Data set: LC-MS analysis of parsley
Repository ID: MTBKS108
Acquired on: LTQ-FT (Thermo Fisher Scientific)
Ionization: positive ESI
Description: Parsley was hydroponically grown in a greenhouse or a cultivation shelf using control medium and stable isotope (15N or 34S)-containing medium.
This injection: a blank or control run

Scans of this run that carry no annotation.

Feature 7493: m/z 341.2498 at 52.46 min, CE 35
| m/z | rel. int. |
|---|---|
| 109.0099 | 6 |
| 120.9786 | 5 |
| 247.1642 | 8 |
| 300.0299 | 5 |
| 313.3916 | 5 |
| 323.2809 | 100 |

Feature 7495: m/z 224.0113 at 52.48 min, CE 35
| m/z | rel. int. |
|---|---|
| 152.8517 | 8 |
| 182.8990 | 100 |
| 200.9316 | 9 |
| 205.9756 | 7 |
| 207.0476 | 21 |
| 208.1033 | 12 |

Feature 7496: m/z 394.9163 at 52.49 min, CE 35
| m/z | rel. int. |
|---|---|
| 175.0226 | 5 |
| 199.1447 | 4 |
| 268.8720 | 8 |
| 321.2673 | 6 |
| 335.0792 | 10 |
| 337.2721 | 13 |
| 348.1161 | 5 |
| 351.0245 | 11 |
| 352.7358 | 14 |
| 353.9328 | 11 |
| 358.7978 | 6 |
| 366.2575 | 7 |
| 374.0660 | 4 |
| 377.4085 | 100 |
| 386.1337 | 7 |

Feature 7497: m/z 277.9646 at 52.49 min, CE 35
| m/z | rel. int. |
|---|---|
| 174.9204 | 6 |
| 192.9953 | 5 |
| 206.0824 | 5 |
| 231.1181 | 19 |
| 235.2791 | 100 |
| 237.0124 | 55 |
| 259.1309 | 11 |
| 260.0246 | 28 |
| 266.2612 | 7 |

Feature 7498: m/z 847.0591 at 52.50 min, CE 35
| m/z | rel. int. |
|---|---|
| 678.8738 | 29 |
| 722.1845 | 22 |
| 763.4002 | 63 |
| 785.8328 | 33 |
| 800.7285 | 100 |
| 803.0091 | 25 |
| 809.1688 | 65 |
| 816.1052 | 29 |
| 829.6712 | 34 |
| 843.3336 | 38 |

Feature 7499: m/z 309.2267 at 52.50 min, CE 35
| m/z | rel. int. |
|---|---|
| 115.0408 | 5 |
| 116.9350 | 45 |
| 174.9159 | 65 |
| 193.1541 | 12 |
| 207.1512 | 5 |
| 211.0804 | 4 |
| 233.1671 | 16 |
| 251.1186 | 14 |
| 253.1583 | 12 |
| 263.1574 | 8 |
| 264.7741 | 11 |
| 268.0916 | 21 |
| 273.2080 | 9 |
| 291.2091 | 100 |
| 297.9460 | 4 |

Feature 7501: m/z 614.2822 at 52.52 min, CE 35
| m/z | rel. int. |
|---|---|
| 270.7146 | 5 |
| 346.1393 | 10 |
| 359.1312 | 9 |
| 370.8749 | 25 |
| 473.9403 | 19 |
| 478.3347 | 6 |
| 509.5284 | 6 |
| 511.2520 | 16 |
| 513.0599 | 15 |
| 541.6807 | 14 |
| 552.3947 | 9 |
| 553.0357 | 12 |
| 554.6572 | 37 |
| 568.0640 | 33 |
| 569.6600 | 25 |
| 570.5091 | 31 |
| 572.9900 | 24 |
| 578.6949 | 45 |
| 586.7730 | 6 |
| 591.3745 | 9 |
| 592.9877 | 7 |
| 595.5009 | 100 |
| 596.2697 | 49 |
| 596.9820 | 23 |
| 603.1944 | 17 |
| 605.6292 | 20 |

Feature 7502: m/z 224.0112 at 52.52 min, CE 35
| m/z | rel. int. |
|---|---|
| 153.0336 | 5 |
| 182.9762 | 100 |
| 200.8308 | 5 |
| 205.2120 | 6 |
| 206.2134 | 6 |
| 207.0468 | 20 |
| 208.0361 | 16 |

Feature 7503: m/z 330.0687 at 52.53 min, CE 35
| m/z | rel. int. |
|---|---|
| 101.8800 | 7 |
| 125.1241 | 6 |
| 130.8485 | 6 |
| 177.0417 | 5 |
| 187.1631 | 6 |
| 243.3033 | 6 |
| 251.7961 | 10 |
| 253.9694 | 5 |
| 269.9719 | 8 |
| 283.2032 | 8 |
| 285.1249 | 5 |
| 286.1000 | 8 |
| 287.2054 | 11 |
| 288.0141 | 12 |
| 289.0143 | 100 |
| 301.2144 | 8 |
| 307.1493 | 7 |
| 321.3830 | 5 |

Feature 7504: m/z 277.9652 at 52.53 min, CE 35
| m/z | rel. int. |
|---|---|
| 105.1267 | 5 |
| 106.9061 | 6 |
| 172.1466 | 7 |
| 175.0039 | 19 |
| 184.9208 | 5 |
| 194.0927 | 4 |
| 201.2422 | 10 |
| 203.2373 | 5 |
| 212.0304 | 9 |
| 217.0897 | 12 |
| 221.2271 | 11 |
| 231.2531 | 62 |
| 235.1285 | 100 |
| 236.2473 | 19 |
| 236.9719 | 96 |
| 244.9509 | 6 |
| 249.1862 | 8 |
| 250.0143 | 5 |
| 254.1236 | 10 |
| 260.1466 | 28 |
| 269.1730 | 7 |

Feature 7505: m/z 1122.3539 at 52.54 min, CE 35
| m/z | rel. int. |
|---|---|
| 766.1631 | 8 |
| 770.5388 | 6 |
| 778.2517 | 19 |
| 790.2767 | 8 |
| 877.8047 | 19 |
| 878.8944 | 13 |
| 890.1331 | 47 |
| 891.3215 | 5 |
| 990.1873 | 100 |
| 991.2466 | 28 |
| 1044.6675 | 4 |
| 1103.4514 | 5 |

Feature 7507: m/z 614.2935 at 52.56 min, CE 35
| m/z | rel. int. |
|---|---|
| 288.3097 | 8 |
| 327.2812 | 20 |
| 392.2457 | 4 |
| 405.2834 | 14 |
| 426.5181 | 11 |
| 458.8658 | 8 |
| 514.1403 | 20 |
| 523.4333 | 26 |
| 542.1688 | 8 |
| 552.1059 | 5 |
| 560.0157 | 8 |
| 569.0442 | 8 |
| 577.4490 | 6 |
| 585.7646 | 9 |
| 591.0371 | 5 |
| 594.9182 | 20 |
| 596.3246 | 100 |

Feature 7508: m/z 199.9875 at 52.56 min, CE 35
| m/z | rel. int. |
|---|---|
| 158.9597 | 100 |

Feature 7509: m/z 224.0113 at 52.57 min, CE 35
| m/z | rel. int. |
|---|---|
| 153.1194 | 5 |
| 182.8849 | 100 |
| 200.8614 | 8 |
| 206.0789 | 4 |
| 207.0976 | 18 |
| 208.0838 | 9 |

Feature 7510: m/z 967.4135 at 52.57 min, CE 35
| m/z | rel. int. |
|---|---|
| 371.9274 | 100 |
| 700.7874 | 44 |
| 892.8782 | 90 |
| 894.9236 | 33 |
| 939.7960 | 51 |

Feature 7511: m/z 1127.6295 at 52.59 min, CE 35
| m/z | rel. int. |
|---|---|
| 571.8765 | 43 |
| 960.2445 | 50 |
| 999.1523 | 100 |
| 1077.8683 | 59 |
| 1090.2898 | 28 |
| 1108.4324 | 10 |
| 1110.9907 | 18 |
| 1113.8832 | 13 |
| 1119.0292 | 99 |

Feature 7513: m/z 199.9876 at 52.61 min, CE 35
| m/z | rel. int. |
|---|---|
| 158.8540 | 100 |

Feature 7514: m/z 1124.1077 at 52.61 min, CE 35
| m/z | rel. int. |
|---|---|
| 374.5014 | 24 |
| 991.9563 | 100 |

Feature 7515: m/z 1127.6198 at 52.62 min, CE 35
| m/z | rel. int. |
|---|---|
| 1072.0138 | 48 |
| 1080.7153 | 13 |
| 1090.3062 | 100 |
| 1091.5509 | 20 |
| 1110.1467 | 20 |
| 1119.1750 | 74 |

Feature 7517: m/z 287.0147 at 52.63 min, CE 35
| m/z | rel. int. |
|---|---|
| 225.1041 | 7 |
| 244.1633 | 5 |
| 245.9432 | 100 |
| 251.2141 | 5 |
| 269.2910 | 50 |

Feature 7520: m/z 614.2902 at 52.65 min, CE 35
| m/z | rel. int. |
|---|---|
| 237.2123 | 37 |
| 354.9544 | 43 |
| 378.0782 | 31 |
| 405.0779 | 21 |
| 444.9464 | 27 |
| 500.8920 | 68 |
| 501.5621 | 27 |
| 517.3007 | 35 |
| 522.0699 | 33 |
| 532.8762 | 29 |
| 535.1118 | 63 |
| 539.0214 | 69 |
| 541.0864 | 48 |
| 544.6373 | 65 |
| 554.3488 | 45 |
| 560.8419 | 27 |
| 566.8260 | 24 |
| 570.6780 | 79 |
| 572.5019 | 91 |
| 578.0981 | 57 |
| 578.8557 | 71 |
| 586.8011 | 79 |
| 592.3745 | 62 |
| 595.6175 | 53 |
| 596.5274 | 100 |
| 598.4760 | 38 |
| 600.9750 | 44 |
| 604.9687 | 95 |

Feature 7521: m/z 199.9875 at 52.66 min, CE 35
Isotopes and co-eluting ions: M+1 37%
| m/z | rel. int. |
|---|---|
| 158.8405 | 100 |

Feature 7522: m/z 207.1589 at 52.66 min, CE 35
| m/z | rel. int. |
|---|---|
| 88.9457 | 20 |
| 133.0041 | 45 |
| 145.0013 | 33 |
| 151.0135 | 100 |
| 166.0303 | 9 |
| 189.1388 | 11 |

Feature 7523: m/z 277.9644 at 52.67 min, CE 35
| m/z | rel. int. |
|---|---|
| 125.0335 | 4 |
| 148.9233 | 6 |
| 172.0918 | 5 |
| 214.9519 | 5 |
| 217.2441 | 6 |
| 231.1953 | 12 |
| 231.9639 | 10 |
| 235.1483 | 87 |
| 236.8557 | 100 |
| 246.1448 | 5 |
| 250.0868 | 5 |
| 259.0558 | 27 |
| 260.2293 | 23 |
| 262.1040 | 5 |
| 269.0964 | 8 |

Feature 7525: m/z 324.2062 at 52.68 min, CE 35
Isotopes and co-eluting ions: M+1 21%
| m/z | rel. int. |
|---|---|
| 268.1569 | 100 |

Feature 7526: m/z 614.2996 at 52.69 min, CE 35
| m/z | rel. int. |
|---|---|
| 217.0669 | 14 |
| 299.0574 | 9 |
| 312.1920 | 11 |
| 313.2588 | 11 |
| 336.7477 | 8 |
| 438.1131 | 17 |
| 459.4033 | 6 |
| 484.3401 | 9 |
| 486.2840 | 6 |
| 506.3202 | 22 |
| 518.0788 | 5 |
| 519.3386 | 5 |
| 524.0308 | 20 |
| 554.8804 | 16 |
| 567.8613 | 33 |
| 568.5014 | 15 |
| 569.9360 | 12 |
| 577.9431 | 9 |
| 585.9010 | 18 |
| 594.8939 | 14 |
| 596.2215 | 100 |
| 596.8813 | 43 |
| 597.5531 | 5 |

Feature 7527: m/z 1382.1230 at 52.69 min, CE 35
| m/z | rel. int. |
|---|---|
| 1372.8115 | 100 |

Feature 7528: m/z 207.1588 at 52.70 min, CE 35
| m/z | rel. int. |
|---|---|
| 88.9205 | 24 |
| 133.0501 | 48 |
| 145.0572 | 28 |
| 151.0161 | 100 |
| 166.0457 | 6 |
| 189.0431 | 6 |

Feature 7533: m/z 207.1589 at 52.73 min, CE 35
| m/z | rel. int. |
|---|---|
| 89.0038 | 21 |
| 133.0688 | 48 |
| 145.0504 | 30 |
| 151.0995 | 100 |
| 165.9428 | 5 |

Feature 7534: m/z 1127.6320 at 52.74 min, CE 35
| m/z | rel. int. |
|---|---|
| 1011.4513 | 100 |
| 1021.6924 | 8 |

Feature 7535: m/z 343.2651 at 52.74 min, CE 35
| m/z | rel. int. |
|---|---|
| 301.8287 | 5 |
| 314.3777 | 16 |
| 325.3487 | 100 |

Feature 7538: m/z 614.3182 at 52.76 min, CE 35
| m/z | rel. int. |
|---|---|
| 289.2101 | 4 |
| 413.0163 | 14 |
| 424.2868 | 8 |
| 442.7820 | 10 |
| 444.2707 | 6 |
| 485.4495 | 36 |
| 503.3000 | 13 |
| 511.7368 | 6 |
| 513.5408 | 22 |
| 514.4857 | 5 |
| 539.2511 | 17 |
| 541.1899 | 17 |
| 558.8076 | 5 |
| 567.8222 | 31 |
| 571.9875 | 9 |
| 576.9806 | 12 |
| 585.7519 | 22 |
| 587.2089 | 4 |
| 596.2883 | 100 |
| 597.0924 | 9 |
| 603.0252 | 4 |

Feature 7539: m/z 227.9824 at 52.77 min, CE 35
| m/z | rel. int. |
|---|---|
| 186.8637 | 100 |
| 210.0489 | 11 |

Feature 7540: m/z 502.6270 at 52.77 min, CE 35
| m/z | rel. int. |
|---|---|
| 273.2174 | 11 |
| 274.0283 | 11 |
| 309.1837 | 9 |
| 327.3446 | 12 |
| 332.0176 | 12 |
| 359.0391 | 5 |
| 402.2798 | 11 |
| 405.1108 | 18 |
| 426.3990 | 8 |
| 441.5217 | 7 |
| 456.4876 | 12 |
| 461.0289 | 9 |
| 464.4610 | 5 |
| 466.2719 | 8 |
| 474.9496 | 36 |
| 476.2785 | 4 |
| 477.1199 | 6 |
| 479.3128 | 10 |
| 484.1340 | 83 |
| 485.1552 | 100 |
| 486.3291 | 5 |
| 492.8946 | 30 |

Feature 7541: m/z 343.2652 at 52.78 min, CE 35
| m/z | rel. int. |
|---|---|
| 307.1943 | 4 |
| 325.1652 | 100 |

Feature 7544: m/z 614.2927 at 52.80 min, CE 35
| m/z | rel. int. |
|---|---|
| 245.1407 | 19 |
| 367.3951 | 6 |
| 420.2653 | 8 |
| 458.4358 | 22 |
| 463.4614 | 20 |
| 483.8241 | 10 |
| 517.9734 | 14 |
| 556.2551 | 7 |
| 569.1566 | 15 |
| 572.7318 | 58 |
| 574.2750 | 100 |
| 577.8128 | 16 |
| 585.9957 | 51 |
| 589.7372 | 14 |
| 591.5265 | 16 |
| 594.9906 | 66 |
| 595.6003 | 45 |
| 602.7153 | 29 |
| 603.4892 | 9 |

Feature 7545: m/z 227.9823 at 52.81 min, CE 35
| m/z | rel. int. |
|---|---|
| 186.9374 | 100 |
| 210.0235 | 5 |

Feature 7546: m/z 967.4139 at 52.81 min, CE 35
| m/z | rel. int. |
|---|---|
| 910.8244 | 40 |
| 921.5723 | 16 |
| 926.1735 | 37 |
| 927.7534 | 44 |
| 931.8039 | 29 |
| 947.5837 | 17 |
| 949.3981 | 100 |
| 951.8725 | 61 |

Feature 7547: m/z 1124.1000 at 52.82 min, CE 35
| m/z | rel. int. |
|---|---|
| 756.9977 | 24 |
| 880.1400 | 52 |
| 891.8899 | 78 |
| 991.2383 | 19 |
| 991.9946 | 100 |
| 1026.6451 | 64 |
| 1031.8917 | 40 |
| 1072.0255 | 53 |
| 1079.6661 | 47 |
| 1106.7018 | 27 |

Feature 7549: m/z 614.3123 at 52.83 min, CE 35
| m/z | rel. int. |
|---|---|
| 328.2231 | 8 |
| 352.1472 | 28 |
| 369.4541 | 13 |
| 403.2491 | 16 |
| 436.9033 | 51 |
| 455.8400 | 16 |
| 486.6642 | 30 |
| 492.1684 | 20 |
| 493.7084 | 6 |
| 496.3038 | 15 |
| 499.9296 | 9 |
| 514.8655 | 20 |
| 519.8433 | 6 |
| 534.7618 | 22 |
| 540.9474 | 15 |
| 550.5416 | 16 |
| 561.0078 | 10 |
| 563.0621 | 10 |
| 568.4151 | 9 |
| 569.1192 | 21 |
| 573.1147 | 43 |
| 582.3163 | 8 |
| 586.8596 | 28 |
| 588.6136 | 41 |
| 590.9482 | 18 |
| 595.3434 | 43 |
| 596.3385 | 100 |
| 611.5262 | 24 |

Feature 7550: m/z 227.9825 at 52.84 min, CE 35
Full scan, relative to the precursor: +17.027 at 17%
| m/z | rel. int. |
|---|---|
| 186.8125 | 100 |
| 210.0594 | 6 |

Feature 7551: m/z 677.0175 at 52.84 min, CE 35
| m/z | rel. int. |
|---|---|
| 408.3593 | 97 |
| 524.6473 | 19 |
| 555.0312 | 20 |
| 561.5151 | 29 |
| 615.0582 | 34 |
| 630.5716 | 72 |
| 634.1018 | 35 |
| 641.4772 | 12 |
| 658.5082 | 100 |
| 659.7320 | 75 |
| 669.0280 | 29 |
| 674.9241 | 30 |

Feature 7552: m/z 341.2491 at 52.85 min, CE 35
| m/z | rel. int. |
|---|---|
| 247.2965 | 7 |
| 299.3469 | 4 |
| 305.2567 | 5 |
| 323.3527 | 100 |

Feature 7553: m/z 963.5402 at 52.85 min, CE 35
| m/z | rel. int. |
|---|---|
| 769.3950 | 19 |
| 850.8525 | 50 |
| 866.0527 | 11 |
| 905.9630 | 21 |
| 927.8070 | 16 |
| 929.8708 | 28 |
| 940.0500 | 100 |
| 955.2444 | 6 |

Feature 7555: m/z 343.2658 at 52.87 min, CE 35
| m/z | rel. int. |
|---|---|
| 301.7528 | 5 |
| 307.1941 | 6 |
| 314.3477 | 13 |
| 325.3000 | 100 |

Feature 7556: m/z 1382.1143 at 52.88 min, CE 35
| m/z | rel. int. |
|---|---|
| 1365.2419 | 100 |

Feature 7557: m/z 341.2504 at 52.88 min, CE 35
| m/z | rel. int. |
|---|---|
| 231.1776 | 6 |
| 299.9293 | 5 |
| 323.2779 | 100 |

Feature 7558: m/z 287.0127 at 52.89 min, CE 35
| m/z | rel. int. |
|---|---|
| 189.0630 | 5 |
| 197.1481 | 6 |
| 201.1094 | 4 |
| 215.2156 | 9 |
| 223.0371 | 7 |
| 225.0395 | 5 |
| 230.1351 | 5 |
| 231.1320 | 7 |
| 242.1442 | 5 |
| 246.1132 | 100 |
| 255.1989 | 6 |
| 268.2285 | 46 |
| 269.1302 | 53 |
| 270.0356 | 6 |
| 278.3098 | 4 |

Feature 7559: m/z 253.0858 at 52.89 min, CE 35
| m/z | rel. int. |
|---|---|
| 137.0599 | 11 |
| 151.0034 | 29 |
| 157.1104 | 7 |
| 162.9715 | 6 |
| 171.0842 | 6 |
| 174.9302 | 13 |
| 179.1956 | 5 |
| 193.1167 | 6 |
| 195.0763 | 32 |
| 197.0745 | 17 |
| 207.1215 | 9 |
| 209.0428 | 8 |
| 210.0914 | 5 |
| 211.1118 | 14 |
| 212.0110 | 26 |
| 217.1774 | 19 |
| 225.1822 | 12 |
| 232.1668 | 12 |
| 235.1583 | 100 |
| 238.1373 | 7 |

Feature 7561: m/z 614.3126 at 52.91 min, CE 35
| m/z | rel. int. |
|---|---|
| 235.0076 | 7 |
| 293.2602 | 15 |
| 314.3652 | 10 |
| 335.3168 | 28 |
| 357.9185 | 11 |
| 397.2356 | 12 |
| 420.0317 | 9 |
| 453.2677 | 6 |
| 454.7678 | 18 |
| 483.5126 | 5 |
| 486.8154 | 18 |
| 520.5712 | 6 |
| 537.1866 | 9 |
| 553.5106 | 38 |
| 558.8977 | 7 |
| 560.4696 | 26 |
| 567.5062 | 20 |
| 568.2747 | 32 |
| 572.6839 | 38 |
| 574.4235 | 29 |
| 578.0952 | 25 |
| 579.2415 | 22 |
| 588.7706 | 7 |
| 593.9832 | 32 |
| 595.7597 | 100 |
| 596.6725 | 15 |
| 612.0603 | 12 |

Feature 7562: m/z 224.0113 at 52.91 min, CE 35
| m/z | rel. int. |
|---|---|
| 153.0730 | 5 |
| 182.9308 | 100 |
| 200.8893 | 9 |
| 205.1868 | 4 |
| 207.0406 | 58 |
| 208.0629 | 8 |
